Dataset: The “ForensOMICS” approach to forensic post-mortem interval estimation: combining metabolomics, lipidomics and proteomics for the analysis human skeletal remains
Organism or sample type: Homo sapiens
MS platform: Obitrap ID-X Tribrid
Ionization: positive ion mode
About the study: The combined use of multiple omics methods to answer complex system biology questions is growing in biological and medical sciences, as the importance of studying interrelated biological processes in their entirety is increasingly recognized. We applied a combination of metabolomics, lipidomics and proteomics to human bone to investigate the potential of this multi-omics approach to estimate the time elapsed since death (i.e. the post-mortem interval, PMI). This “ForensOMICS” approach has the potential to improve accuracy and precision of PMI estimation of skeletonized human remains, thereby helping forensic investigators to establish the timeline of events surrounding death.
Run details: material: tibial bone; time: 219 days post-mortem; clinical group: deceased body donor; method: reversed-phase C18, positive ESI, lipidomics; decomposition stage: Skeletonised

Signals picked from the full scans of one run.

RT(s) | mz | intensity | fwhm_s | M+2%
551 | 638.5709 | 8.0e5 | 5 | -
551 | 772.6798 | 7.0e5 | 6 | -
551 | 709.6119 | 5.3e5 | 6 | -
551 | 966.6930 | 2.2e5 | 7 | -
551 | 660.6282 | 1.6e5 | 4 | -
551 | 728.6547 | 7.5e5 | 5 | -
551 | 643.5258 | 3.7e5 | 6 | -
551 | 808.6643 | 2.5e5 | 6 | -
551 | 699.2547 | 1.9e5 | 3 | -
552 | 698.2541 | 2.6e5 | 6 | -
552 | 832.6648 | 2.4e5 | 3 | -
552 | 726.6381 | 5.5e5 | 6 | -
552 | 378.3237 | 4.1e5 | 6 | -
552 | 698.6071 | 2.8e5 | 6 | -
552 | 792.6698 | 2.4e5 | 7 | -
552 | 564.0708 | 1.8e5 | 4 | -
552 | 1126.8277 | 1.7e5 | 21 | -
552 | 836.6953 | 1.6e5 | 5 | -
553 | 634.6123 | 4.5e5 | 4 | -
553 | 903.5607 | 2.7e5 | 5 | -
553 | 536.4032 | 2.4e5 | 7 | -
553 | 754.6535 | 2.2e5 | 21 | -
553 | 828.7575 | 2.1e5 | 11 | -
553 | 710.1567 | 1.7e5 | 6 | -
554 | 1052.7673 | 6.4e5 | 7 | 21
554 | 559.5093 | 2.9e5 | 5 | -
554 | 510.0327 | 2.4e5 | 7 | -
554 | 909.6207 | 2.1e5 | 17 | -
554 | 525.0424 | 2.1e5 | 10 | -
554 | 641.7768 | 2.0e5 | 5 | -
554 | 833.6373 | 1.8e5 | 17 | -
554 | 575.4116 | 2.3e5 | 6 | -
554 | 912.7053 | 1.9e5 | 4 | -
554 | 614.4080 | 1.7e5 | 5 | -
555 | 770.6637 | 2.8e5 | 8 | -
555 | 789.6829 | 5.5e5 | 5 | -
555 | 763.6197 | 5.1e5 | 5 | -
555 | 642.5787 | 5.1e5 | 3 | -
555 | 583.7436 | 2.4e5 | 9 | -
555 | 542.4253 | 2.1e5 | 17 | -
555 | 766.6535 | 1.9e5 | 5 | -
555 | 642.1115 | 1.7e5 | 10 | -
555 | 441.3289 | 1.7e5 | 4 | -
556 | 827.6983 | 6.1e5 | 5 | -
556 | 780.6696 | 3.4e5 | 14 | -
556 | 603.5891 | 2.6e5 | 3 | -
556 | 365.3204 | 2.1e5 | 5 | -
556 | 674.5010 | 1.9e5 | 11 | -
556 | 903.7163 | 1.8e5 | 4 | -
558 | 856.6791 | 5.0e5 | 5 | -
558 | 828.6481 | 2.7e5 | 4 | -
558 | 702.6133 | 1.9e5 | 4 | -
558 | 701.6069 | 2.3e5 | 4 | -
558 | 701.6759 | 1.9e5 | 5 | -
559 | 616.5630 | 6.9e5 | 6 | -
559 | 531.5605 | 4.2e5 | 5 | -
559 | 669.6233 | 1.8e5 | 5 | -
559 | 628.6019 | 5.2e5 | 6 | -
559 | 668.5938 | 4.6e5 | 6 | -
559 | 760.6432 | 2.2e5 | 6 | -
559 | 691.6698 | 2.0e5 | 6 | -
559 | 680.8054 | 1.7e5 | 15 | -
560 | 670.6490 | 5.7e5 | 6 | -
560 | 640.6389 | 3.2e5 | 6 | -
560 | 529.4611 | 2.3e5 | 4 | -
560 | 618.5807 | 1.9e5 | 5 | -
560 | 668.6188 | 3.3e5 | 6 | -
560 | 574.5187 | 2.8e5 | 4 | -
561 | 1038.7763 | 2.0e5 | 10 | -
561 | 1114.3527 | 1.7e5 | 5 | 97
561 | 806.6853 | 1.8e5 | 15 | -
562 | 602.5865 | 5.1e5 | 6 | -
562 | 682.6335 | 4.2e5 | 5 | -
562 | 912.7064 | 2.3e5 | 4 | -
562 | 940.7368 | 2.3e5 | 5 | -
562 | 443.3354 | 2.1e5 | 18 | -
562 | 888.6116 | 2.1e5 | 6 | -
562 | 752.6386 | 1.8e5 | 6 | -
563 | 814.6758 | 7.3e5 | 6 | -
563 | 874.7236 | 4.1e5 | 7 | -
563 | 487.3606 | 2.4e5 | 8 | -
563 | 503.5296 | 1.9e5 | 5 | -
563 | 531.3864 | 1.7e5 | 6 | -
563 | 1009.7418 | 3.2e5 | 8 | -
563 | 569.0684 | 1.8e5 | 9 | -
563 | 552.4826 | 1.7e5 | 7 | -
563 | 463.3430 | 1.7e5 | 8 | -
564 | 769.6730 | 4.7e5 | 6 | -
564 | 1132.2926 | 2.8e5 | 8 | -
564 | 504.3664 | 1.9e5 | 10 | -
564 | 514.3753 | 1.7e5 | 4 | -
564 | 683.6376 | 1.7e5 | 6 | -
565 | 924.7414 | 2.1e5 | 8 | -
565 | 858.6002 | 6.6e5 | 6 | -
565 | 740.6389 | 4.7e5 | 9 | -
565 | 519.0420 | 4.3e5 | 6 | -
565 | 610.5758 | 3.7e5 | 3 | -
565 | 545.5762 | 3.3e5 | 4 | -
565 | 690.9952 | 3.2e5 | 6 | -
565 | 665.7957 | 3.0e5 | 3 | -
565 | 583.5914 | 2.8e5 | 5 | -
565 | 924.6393 | 2.4e5 | 9 | -
565 | 550.9199 | 2.3e5 | 3 | -
565 | 565.5660 | 2.2e5 | 5 | -
565 | 568.4414 | 1.8e5 | 24 | -
565 | 690.5253 | 1.8e5 | 5 | -
565 | 763.6189 | 1.7e5 | 4 | -
566 | 742.6907 | 4.4e5 | 4 | -
566 | 745.7012 | 4.4e5 | 4 | -
566 | 822.5723 | 4.2e5 | 3 | -
566 | 749.6045 | 3.9e5 | 5 | -
566 | 874.6759 | 3.4e5 | 3 | -
566 | 1131.2928 | 3.3e5 | 7 | -
566 | 519.7106 | 2.0e5 | 4 | -
566 | 565.5186 | 2.0e5 | 4 | -
566 | 1130.2931 | 2.0e5 | 7 | -
566 | 448.8393 | 1.8e5 | 8 | -
566 | 576.5337 | 2.2e5 | 8 | -
568 | 547.5055 | 3.0e5 | 3 | -
568 | 623.5863 | 2.2e5 | 4 | -
568 | 602.9434 | 1.7e5 | 34 | -
569 | 811.6220 | 6.7e5 | 4 | -
569 | 824.6959 | 4.2e5 | 3 | -
569 | 833.6028 | 3.8e5 | 6 | -
569 | 729.5494 | 2.6e5 | 6 | -
569 | 823.0740 | 1.9e5 | 10 | -
569 | 729.7225 | 2.4e5 | 3 | -
569 | 651.7894 | 2.1e5 | 26 | -
569 | 761.5820 | 1.8e5 | 6 | -
570 | 771.6093 | 3.6e5 | 10 | -
570 | 559.5917 | 2.2e5 | 6 | -
570 | 622.6114 | 1.7e5 | 4 | -
571 | 510.0327 | 2.1e5 | 6 | -
571 | 461.3636 | 1.8e5 | 4 | -
571 | 792.6697 | 6.2e5 | 8 | -
571 | 770.6663 | 2.1e5 | 12 | -
571 | 688.6199 | 2.0e5 | 3 | -
571 | 725.6063 | 1.8e5 | 6 | -
571 | 686.6433 | 1.7e5 | 4 | -
572 | 596.5969 | 6.0e5 | 5 | -
572 | 666.6386 | 5.6e5 | 6 | -
572 | 798.6804 | 5.5e5 | 5 | -
572 | 648.6276 | 5.2e5 | 6 | -
572 | 974.7484 | 4.9e5 | 5 | 33
572 | 840.6900 | 3.0e5 | 8 | -
572 | 797.6249 | 2.9e5 | 8 | -
572 | 717.5566 | 2.9e5 | 9 | -
572 | 729.5905 | 2.3e5 | 17 | -
572 | 768.5914 | 1.8e5 | 4 | -
572 | 756.6715 | 1.7e5 | 9 | -
574 | 656.5943 | 7.7e5 | 5 | -
574 | 593.5973 | 5.4e5 | 5 | -
574 | 664.6228 | 4.6e5 | 5 | -
574 | 679.6703 | 3.6e5 | 5 | -
574 | 1170.8540 | 2.4e5 | 10 | -
574 | 662.6050 | 2.3e5 | 4 | -
574 | 531.3863 | 2.2e5 | 24 | -
574 | 593.5496 | 2.0e5 | 3 | -
574 | 932.1354 | 2.0e5 | 6 | -
574 | 575.4123 | 1.9e5 | 6 | -
574 | 539.7179 | 1.9e5 | 9 | -
574 | 685.5651 | 1.8e5 | 19 | -
574 | 803.6973 | 1.7e5 | 4 | -
574 | 718.5626 | 1.7e5 | 5 | -
574 | 638.6552 | 4.1e5 | 5 | -
574 | 841.7125 | 3.3e5 | 6 | -
575 | 519.7108 | 2.8e5 | 13 | -
575 | 620.5756 | 2.4e5 | 7 | -
575 | 469.8624 | 1.9e5 | 46 | -
575 | 470.8519 | 1.8e5 | 29 | -
576 | 504.3670 | 2.1e5 | 6 | -
576 | 612.5916 | 1.9e5 | 3 | -
576 | 602.4722 | 1.9e5 | 34 | -
576 | 665.6274 | 1.8e5 | 5 | -
576 | 567.5337 | 1.7e5 | 3 | -
577 | 563.0679 | 6.4e5 | 22 | -
577 | 786.6954 | 5.3e5 | 6 | -
577 | 1169.8513 | 4.0e5 | 9 | -
577 | 859.6903 | 3.8e5 | 5 | -
577 | 763.6199 | 2.7e5 | 6 | -
577 | 854.7057 | 2.7e5 | 5 | -
577 | 1097.7942 | 2.7e5 | 20 | -
577 | 932.7889 | 2.6e5 | 7 | -
577 | 620.5972 | 2.4e5 | 4 | -
577 | 912.7051 | 2.0e5 | 3 | -
577 | 906.7707 | 1.9e5 | 6 | -
577 | 661.4884 | 1.9e5 | 6 | -
577 | 639.6109 | 1.7e5 | 6 | -
577 | 590.5863 | 3.8e5 | 5 | -
577 | 749.6904 | 3.2e5 | 5 | -
577 | 630.5790 | 2.7e5 | 5 | -
577 | 784.7014 | 1.8e5 | 2 | -
578 | 727.5258 | 1.7e5 | 12 | -
578 | 692.6153 | 7.5e5 | 5 | -
578 | 830.6632 | 4.7e5 | 5 | -
578 | 638.6073 | 4.2e5 | 6 | -
578 | 784.6649 | 3.9e5 | 4 | -
578 | 743.5627 | 2.9e5 | 5 | -
578 | 547.5054 | 2.7e5 | 6 | -
578 | 813.6966 | 1.9e5 | 3 | -
